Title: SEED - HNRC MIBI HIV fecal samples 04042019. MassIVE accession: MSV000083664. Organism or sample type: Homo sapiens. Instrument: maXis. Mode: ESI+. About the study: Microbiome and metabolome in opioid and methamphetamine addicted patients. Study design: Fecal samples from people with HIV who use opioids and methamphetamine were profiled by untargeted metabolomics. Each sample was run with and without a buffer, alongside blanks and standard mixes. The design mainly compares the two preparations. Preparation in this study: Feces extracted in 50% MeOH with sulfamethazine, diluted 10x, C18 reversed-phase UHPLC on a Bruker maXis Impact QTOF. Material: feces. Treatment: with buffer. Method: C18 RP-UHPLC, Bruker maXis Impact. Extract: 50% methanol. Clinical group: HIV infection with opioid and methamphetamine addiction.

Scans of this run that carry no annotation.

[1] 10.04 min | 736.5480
strong (>30%): 734.534 736.546
medium (5-30%): 419.252 436.286 474.340 699.490 718.538 719.547
weak (<5%): 339.270 405.259 420.254 437.289 454.291 464.283 475.342 677.502 697.474 698.481 700.502 701.500 733.534 734.430

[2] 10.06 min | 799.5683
strong (>30%): 799.569
weak (<5%): 269.251 307.264 308.266

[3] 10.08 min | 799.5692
strong (>30%): 799.569
weak (<5%): 269.246 307.264 308.267

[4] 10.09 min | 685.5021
strong (>30%): 685.500
weak (<5%): 163.149 306.277 324.282 367.332 625.403 626.421 627.431 628.442 649.586 651.591 682.504 682.612 683.486

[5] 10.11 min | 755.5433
strong (>30%): 755.543
weak (<5%): 307.262 699.490

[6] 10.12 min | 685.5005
strong (>30%): 685.505
weak (<5%): 147.117 618.580 625.397 627.440 649.592 650.589 682.487

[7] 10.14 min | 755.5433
strong (>30%): 755.543
weak (<5%): 269.249 308.264 486.257 697.479 699.488 717.504 723.494 753.513

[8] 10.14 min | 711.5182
strong (>30%): 711.517
medium (5-30%): 710.533

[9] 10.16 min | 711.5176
strong (>30%): 711.517
medium (5-30%): 710.535

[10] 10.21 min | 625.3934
strong (>30%): 622.029 625.393
medium (5-30%): 345.239 540.006 623.031
weak (<5%): 289.941 327.228 331.956 346.245 351.960 393.971 413.973 415.974 455.987 457.984 475.992 477.987 541.005 558.016

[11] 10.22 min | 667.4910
strong (>30%): 667.490
weak (<5%): 345.237 346.245 414.301 555.367 627.492 628.495

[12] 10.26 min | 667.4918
strong (>30%): 667.492
weak (<5%): 133.087 177.112 233.193 269.250 277.219 280.270 282.285 308.267 322.280 327.226 345.240 375.253 387.250 414.299 598.427 627.491 628.496 629.371 647.449 664.538 665.544

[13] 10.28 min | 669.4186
strong (>30%): 667.491 669.418
weak (<5%): 265.251 287.145 377.266 419.251 629.371 630.383 667.396 667.593

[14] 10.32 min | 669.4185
strong (>30%): 669.418
medium (5-30%): 667.490
weak (<5%): 265.255 299.276 667.409

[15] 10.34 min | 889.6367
strong (>30%): 889.637
weak (<5%): 309.281 310.283 591.259 592.260 609.275 699.491 886.697 887.564

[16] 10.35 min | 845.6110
strong (>30%): 845.612
weak (<5%): 309.278 310.283 677.511 678.513 679.517 842.665

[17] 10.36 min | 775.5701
strong (>30%): 775.570
medium (5-30%): 772.538 773.041 773.544
weak (<5%): 283.263 284.267 637.481 773.447 774.045

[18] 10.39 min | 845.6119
strong (>30%): 845.612
weak (<5%): 309.280 310.281 311.285 677.511 678.517 679.525 681.543 682.547 842.241 842.567

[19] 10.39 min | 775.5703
strong (>30%): 775.570
medium (5-30%): 772.539 773.041 773.543 774.044
weak (<5%): 283.265 284.269 309.279 355.074 361.229 373.098 488.281 637.476 638.478 704.538 705.535 714.502 726.514 773.268 773.438 773.618 773.734

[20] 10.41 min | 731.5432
strong (>30%): 731.543
weak (<5%): 419.257 699.489 728.492 728.737 728.990

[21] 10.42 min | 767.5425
strong (>30%): 405.262 767.542
medium (5-30%): 406.265
weak (<5%): 233.187 283.263 293.137 407.268 419.253 637.474 699.493 700.490 701.515 703.525 704.541 713.443 714.504 764.590 765.273 765.517 766.009

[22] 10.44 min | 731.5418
strong (>30%): 731.544
medium (5-30%): 661.537
weak (<5%): 284.271 285.279 309.280 310.280 419.253 452.278 662.541 663.536 669.435 670.417 673.474 677.525 699.488 700.481 728.494 728.726 728.995 729.237 729.310 729.569

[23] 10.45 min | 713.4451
strong (>30%): 713.444
medium (5-30%): 309.259 337.255 355.261 430.293
weak (<5%): 145.101 161.137 227.147 245.155 310.261 319.238 338.257 356.268 357.282 412.282 431.287 460.284 461.282 661.544 673.467 674.480 711.518

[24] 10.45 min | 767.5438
strong (>30%): 405.263 767.541
medium (5-30%): 406.264 407.270 419.255 699.499 701.511 765.008 765.258 765.527
weak (<5%): 148.007 215.189 327.234 673.468 700.482 702.514 703.537 713.444 714.512 764.500 764.605 765.754

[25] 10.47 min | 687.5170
strong (>30%): 687.517
weak (<5%): 685.401

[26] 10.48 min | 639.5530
strong (>30%): 339.289 603.535
medium (5-30%): 95.087 135.119 247.246 265.254 323.197 327.226 340.291 357.279 604.537 636.527
weak (<5%): 81.072 83.087 109.102 149.133 163.151 358.277 372.204 605.448 605.537 637.176

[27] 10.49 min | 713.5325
strong (>30%): 713.532
weak (<5%): 673.482 674.480

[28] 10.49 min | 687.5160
strong (>30%): 687.518
weak (<5%): 309.279 419.276 431.286 575.386 684.455 684.520 684.723 684.966 685.433 685.541

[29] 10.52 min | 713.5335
strong (>30%): 713.533
medium (5-30%): 713.447

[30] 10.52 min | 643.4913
strong (>30%): 643.491
weak (<5%): 323.199 325.210 339.290 340.293 460.324 604.546 605.453 641.372

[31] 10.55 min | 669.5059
strong (>30%): 669.506
medium (5-30%): 669.420
weak (<5%): 669.309

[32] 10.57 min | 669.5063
strong (>30%): 669.507
medium (5-30%): 669.420

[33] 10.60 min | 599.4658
strong (>30%): 599.464
weak (<5%): 487.337 597.340 597.491

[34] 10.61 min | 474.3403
strong (>30%): 474.340
medium (5-30%): 208.042 209.049 471.330

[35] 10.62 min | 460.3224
strong (>30%): 460.325
medium (5-30%): 194.028 195.033
weak (<5%): 196.024 458.354 458.398

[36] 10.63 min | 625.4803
strong (>30%): 622.029 625.480
medium (5-30%): 540.008 623.033
weak (<5%): 125.992 289.944 329.960 331.957 353.957 373.965 393.975 395.971 413.979 415.973 455.988 475.992 477.986 513.354 541.004 558.016 559.022 623.505

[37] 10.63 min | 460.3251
strong (>30%): 460.325
medium (5-30%): 194.028 195.035
weak (<5%): 168.026 196.034 458.344

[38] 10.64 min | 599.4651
strong (>30%): 599.465
medium (5-30%): 309.281 597.512
weak (<5%): 294.276 310.303 597.344

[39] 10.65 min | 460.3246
strong (>30%): 460.324
medium (5-30%): 194.028 195.035
weak (<5%): 196.034

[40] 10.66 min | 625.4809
strong (>30%): 622.028 625.480
medium (5-30%): 540.004 623.032
weak (<5%): 269.939 287.946 289.947 311.948 331.955 351.957 355.069 393.973 413.976 415.972 455.986 475.991 477.990 513.353 541.008 558.019 623.499

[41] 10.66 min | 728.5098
strong (>30%): 728.510
medium (5-30%): 613.477 669.422
weak (<5%): 203.122 233.188 277.215 452.241 537.350 581.367 582.368 625.391 671.434 685.433 686.433 725.579 726.533

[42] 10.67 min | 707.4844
strong (>30%): 639.496 640.500
medium (5-30%): 641.494
weak (<5%): 177.111 187.032 233.189 259.209 265.258 277.217 316.184 581.367

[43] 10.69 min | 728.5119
strong (>30%): 728.512
medium (5-30%): 613.479 669.412
weak (<5%): 233.193 277.220 461.289 537.354 625.401 642.421 670.412 685.430 725.620

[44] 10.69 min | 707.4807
strong (>30%): 639.494 640.501
medium (5-30%): 133.090 277.215 641.500 704.500
weak (<5%): 225.039 642.517 705.357 705.531

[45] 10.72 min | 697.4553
strong (>30%): 639.498 640.501
medium (5-30%): 80.949 82.946 414.302 474.345 544.516 639.428 641.510 694.538 695.476 695.718
weak (<5%): 298.266 613.476

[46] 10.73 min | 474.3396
strong (>30%): 474.340
medium (5-30%): 208.043 471.326 472.335

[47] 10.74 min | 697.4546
strong (>30%): 639.497 640.501
medium (5-30%): 80.949 82.946 223.065 311.308 355.071 414.300 641.508 694.563 695.547 695.718

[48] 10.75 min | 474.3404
strong (>30%): 474.341
medium (5-30%): 208.043 209.051 471.327
weak (<5%): 472.334

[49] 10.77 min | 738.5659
strong (>30%): 738.562
medium (5-30%): 80.948 474.338 679.522 701.509 702.515
weak (<5%): 82.946 279.273 419.252 454.287 475.342 663.531 669.429 675.486 676.496 677.507 703.514 720.549 735.501 735.597 736.176 736.493

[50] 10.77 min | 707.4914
strong (>30%): 639.496 640.501 704.548
medium (5-30%): 133.086 233.190 277.216 537.335 581.357 582.362 625.396 641.496 675.491 703.555 704.970 705.568

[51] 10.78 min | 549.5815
strong (>30%): 490.534 491.536
medium (5-30%): 225.047 240.272 264.270 268.304 278.284 282.289 283.295 310.320 311.325 547.350

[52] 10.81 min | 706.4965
strong (>30%): 703.545 706.498
medium (5-30%): 537.335 625.387 639.495 675.493 702.513 704.549
weak (<5%): 89.062 165.092 177.113 211.135 233.190 277.216 337.231 363.186 419.256 420.253 449.300 581.363 669.415 691.459

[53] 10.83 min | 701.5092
strong (>30%): 419.256 701.509
medium (5-30%): 327.226 355.069 420.260 474.345 625.394
weak (<5%): 233.195 277.217 285.014 299.065 337.240 341.021 361.239 362.246 401.243 421.267 475.342 669.421 698.611 699.513 699.969

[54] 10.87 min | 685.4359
strong (>30%): 685.436
weak (<5%): 684.986 685.537

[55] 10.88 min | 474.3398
strong (>30%): 474.341
medium (5-30%): 208.043
weak (<5%): 209.051 210.040 210.062 471.335 472.333

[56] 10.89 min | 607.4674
strong (>30%): 325.212 327.227 607.467
medium (5-30%): 326.215 328.232
weak (<5%): 264.269 268.298 323.252 329.232 589.515 604.493 605.508

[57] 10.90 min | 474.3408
strong (>30%): 474.340
medium (5-30%): 208.043 209.051
weak (<5%): 210.055

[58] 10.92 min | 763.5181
strong (>30%): 101.072 701.509 702.520
medium (5-30%): 102.073 419.251 681.531 703.513 743.245 743.746 759.473 759.568 760.471 760.565 761.481 761.575 763.509
weak (<5%): 481.366

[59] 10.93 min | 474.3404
strong (>30%): 474.340
medium (5-30%): 208.044 209.051
weak (<5%): 210.050

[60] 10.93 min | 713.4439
strong (>30%): 713.445
weak (<5%): 161.132 311.296 312.302 675.503 688.467 710.223 710.511 710.725 711.587
